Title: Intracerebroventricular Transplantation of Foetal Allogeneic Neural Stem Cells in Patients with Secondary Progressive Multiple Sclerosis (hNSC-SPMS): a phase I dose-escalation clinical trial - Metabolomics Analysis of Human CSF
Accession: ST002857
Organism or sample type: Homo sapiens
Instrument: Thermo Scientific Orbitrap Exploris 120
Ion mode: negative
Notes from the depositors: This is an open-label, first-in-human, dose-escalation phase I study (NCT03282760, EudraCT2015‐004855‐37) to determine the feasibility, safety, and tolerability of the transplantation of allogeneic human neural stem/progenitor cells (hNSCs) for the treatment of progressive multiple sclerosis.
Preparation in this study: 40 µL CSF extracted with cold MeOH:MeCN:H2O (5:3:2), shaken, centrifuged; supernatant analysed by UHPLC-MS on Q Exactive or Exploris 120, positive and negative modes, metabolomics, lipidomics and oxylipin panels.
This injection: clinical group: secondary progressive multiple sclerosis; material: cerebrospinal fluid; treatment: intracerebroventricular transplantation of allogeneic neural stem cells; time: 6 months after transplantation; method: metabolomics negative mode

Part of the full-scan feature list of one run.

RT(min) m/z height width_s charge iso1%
3.68 317.0723 5.7e5 2 - -
3.68 443.2422 3.7e5 8 - -
3.68 126.9050 3.5e5 8 - -
3.68 882.0841 3.0e5 5 - -
3.68 732.1186 3.0e5 2 - -
3.68 112.9550 2.4e5 6 - -
3.68 500.0897 1.9e5 21 - -
3.68 581.1042 1.9e5 3 - -
3.68 445.2393 1.7e5 6 - -
3.68 579.1611 1.2e6 3 1 44
3.68 467.2867 9.0e5 8 - -
3.68 241.0392 7.8e5 2 - -
3.68 299.0264 6.8e5 2 - -
3.68 92.0216 6.2e5 2 - -
3.68 315.0580 6.2e5 3 - -
3.68 800.1960 5.9e5 3 1 75
3.68 447.0640 5.2e5 3 - -
3.68 321.0627 4.8e5 3 - -
3.68 846.2032 3.9e5 2 1 65
3.68 617.4822 3.8e5 4 - -
3.68 587.3393 3.5e5 3 - -
3.68 227.0219 3.3e5 3 - -
3.68 421.1485 2.5e5 3 - -
3.68 371.1383 2.0e5 4 - -
3.68 465.1100 2.0e5 2 - -
3.68 93.0207 1.8e5 4 - -
3.68 522.0831 1.7e5 4 - -
3.68 299.0988 1.1e6 8 - -
3.68 243.0533 1.1e6 3 - -
3.68 373.0451 8.8e5 3 1 26
3.68 510.3645 7.6e5 3 - -
3.68 277.0514 6.7e5 3 - -
3.68 226.0616 6.1e5 2 - -
3.68 365.1640 5.3e5 3 - -
3.68 247.0438 4.5e5 4 - -
3.68 419.1514 4.5e5 4 - -
3.68 93.0189 4.4e5 3 - -
3.68 512.3615 4.3e5 3 - -
3.68 173.0251 4.2e5 3 - -
3.68 135.8948 2.9e5 3 - -
3.68 211.0465 2.3e5 4 - -
3.68 611.3838 2.2e5 4 - -
3.68 389.0764 1.9e5 3 - -
3.68 300.0257 1.2e5 4 - -
3.69 701.5940 5.4e5 7 - -
3.69 781.0945 3.8e5 1 - -
3.69 74.9900 2.7e5 3 - -
3.69 276.0538 2.0e5 4 - -
3.69 523.0800 1.9e5 3 - -
3.69 74.9908 7.0e5 3 - -
3.69 156.9447 3.2e5 7 - -
3.69 160.8680 2.4e5 5 - -
3.69 160.9375 2.4e5 4 - -
3.69 114.9493 2.3e5 8 - -
3.69 201.9574 1.4e5 1 - -
3.70 80.9168 6.4e5 8 - -
3.70 521.0829 4.8e5 3 - -
3.70 468.2894 2.7e5 7 - -
3.70 407.2656 2.0e5 7 - -
3.70 448.0640 1.7e5 4 - -
3.70 745.1177 4.1e5 3 - -
3.70 299.0809 3.8e5 6 - -
3.70 746.1180 3.3e5 2 - -
3.70 169.0345 2.8e5 4 - -
3.70 702.5968 2.7e5 2 - -
3.70 931.1308 2.4e5 1 - -
3.70 655.0684 2.2e5 3 - -
3.70 136.8631 2.1e5 3 - -
3.70 930.1333 2.0e5 4 - -
3.70 114.0196 1.7e5 2 - -
3.71 159.9393 6.1e5 14 - -
3.71 894.1566 4.1e5 5 - -
3.71 677.5494 3.7e5 5 1 45
3.71 180.0336 1.4e5 2 - -
3.71 118.9328 5.7e5 10 - -
3.71 159.9425 1.4e5 4 - -
3.72 803.0871 1.1e6 2 1 66
3.72 655.1230 4.8e5 2 1 55
3.72 751.1456 3.0e5 2 - -
3.72 896.1550 2.4e5 5 - -
3.72 82.9541 2.2e5 3 - -
3.72 827.1443 1.3e5 2 - -
3.72 824.1455 6.8e5 2 1 53
3.72 879.0855 6.8e5 2 1 85
3.72 523.0622 5.0e5 2 1 28
3.72 747.1161 3.2e5 2 - -
3.72 256.8463 2.6e5 4 - -
3.72 677.1048 2.0e5 2 - -
3.72 136.8631 1.7e5 2 - -
3.72 581.0493 1.4e5 2 - -
3.73 761.1497 3.9e5 2 1 56
3.73 449.0436 1.2e5 2 - -
3.73 423.0739 1.2e5 3 - -
3.73 753.1033 1.2e5 2 - -
3.73 539.3262 1.2e5 3 - -
3.73 599.0608 1.1e5 1 - -
3.73 257.8465 7.7e4 4 - -
3.73 821.1162 7.2e5 2 1 60
3.73 216.8538 6.8e5 4 - -
3.73 857.0925 4.8e5 2 1 58
3.73 648.1280 2.1e5 4 - -
3.73 731.0665 2.1e5 2 - -
3.73 861.0892 2.0e5 1 - -
3.73 732.0674 1.8e5 1 1 61
3.73 509.0645 1.6e5 2 - -
3.73 236.0964 1.1e5 3 - -
3.73 805.1587 8.7e4 4 - -
3.74 803.1062 6.3e5 2 1 54
3.74 893.1559 5.9e5 6 - -
3.74 895.1547 4.1e5 6 - -
3.74 222.1249 2.0e5 5 - -
3.74 160.9375 1.7e5 3 - -
3.74 367.2434 1.6e5 3 - -
3.74 222.1212 1.6e5 2 - -
3.74 453.2712 1.5e5 3 - -
3.74 574.1088 1.5e5 3 - -
3.74 618.4848 1.3e5 3 - -
3.74 501.0869 1.1e5 4 - -
3.74 677.4493 1.1e5 2 - -
3.74 955.1213 9.4e4 3 - -
3.74 357.0139 6.7e4 2 - -
3.74 87.0088 4.6e5 5 - -
3.74 248.0799 3.5e5 3 2 26
3.74 646.1310 3.3e5 3 - -
3.74 237.0985 1.6e5 4 - -
3.74 683.1726 1.4e5 5 - -
3.74 779.1156 1.4e5 4 - -
3.74 313.1147 1.2e5 2 - -
3.74 611.3292 9.8e4 2 - -
3.74 953.1223 9.3e4 3 - -
3.74 100.9336 8.4e4 2 - -
3.74 207.1058 8.4e4 4 - -
3.74 395.2747 7.0e4 2 - -
3.75 593.3733 5.6e5 4 1 49
3.75 425.1855 4.7e5 3 - -
3.75 677.5498 3.1e5 3 - -
3.75 520.3938 2.3e5 3 - -
3.75 343.1710 2.1e5 5 - -
3.75 803.1605 1.8e5 4 - -
3.75 581.1404 1.7e5 3 - -
3.75 819.1368 1.3e5 3 1 56
3.75 443.1414 1.3e5 2 - -
3.75 585.5287 1.1e5 2 - -
3.75 720.1495 1.0e5 2 - -
3.75 419.3285 9.4e4 3 - -
3.75 297.1197 9.0e4 3 - -
3.75 421.1484 8.8e4 2 - -
3.75 391.2970 8.8e4 6 - -
3.75 279.2330 8.1e4 2 - -
3.75 485.2713 6.7e4 2 - -
3.75 301.0958 6.3e4 2 - -
3.75 417.3406 6.3e5 4 1 28
3.75 253.2173 2.7e5 4 1 24
3.75 393.2777 2.3e5 5 - -
3.75 535.0984 1.8e5 2 - -
3.75 403.3248 1.4e5 3 - -
3.75 516.3910 1.4e5 3 - -
3.75 158.8710 1.1e5 2 - -
3.75 198.9316 1.0e5 3 - -
3.75 337.2362 9.5e4 2 - -
3.75 722.0934 9.4e4 2 - -
3.75 569.3286 9.3e4 2 - -
3.75 276.0539 9.2e4 2 - -
3.75 159.0411 8.9e4 2 - -
3.76 507.1216 5.5e5 6 1 30
3.76 341.1740 5.4e5 4 - -
3.76 329.2883 4.3e5 2 1 21
3.76 129.0557 3.0e5 5 - -
3.76 112.9881 3.0e5 2 - -
3.76 149.0608 2.8e5 2 - -
3.76 449.2945 2.6e5 4 - -
3.76 241.2173 2.0e5 3 - -
3.76 446.0843 1.9e5 4 - -
3.76 159.0663 1.9e5 4 - -
3.76 117.0557 1.7e5 3 - -
3.76 201.0881 1.2e5 3 - -
3.76 269.2487 1.1e5 4 - -
3.76 131.0350 1.1e5 6 - -
3.76 231.0874 1.0e5 3 - -
3.76 743.1938 1.0e5 4 - -
3.76 201.9575 1.0e5 4 - -
3.76 631.2467 9.7e4 2 - -
3.76 176.8842 9.6e4 3 - -
3.76 140.9861 9.4e4 2 - -
3.76 954.1230 8.3e4 3 - -
3.76 72.9931 8.2e4 2 - -
3.76 547.4223 8.0e4 3 - -
3.76 156.0014 8.0e4 2 - -
3.76 119.9329 7.8e4 3 - -
3.76 383.1748 7.7e4 1 - -
3.76 103.0401 1.2e6 2 - -
3.76 132.8679 7.1e5 4 - -
3.76 511.3585 6.4e5 4 - -
3.76 473.3851 5.6e5 5 1 27
3.76 101.0244 4.0e5 10 - -
3.76 103.0037 3.8e5 2 - -
3.76 685.1154 3.3e5 2 1 62
3.76 166.9937 2.7e5 8 - -
3.76 170.0071 2.6e5 2 - -
3.76 121.0295 2.5e5 2 - -
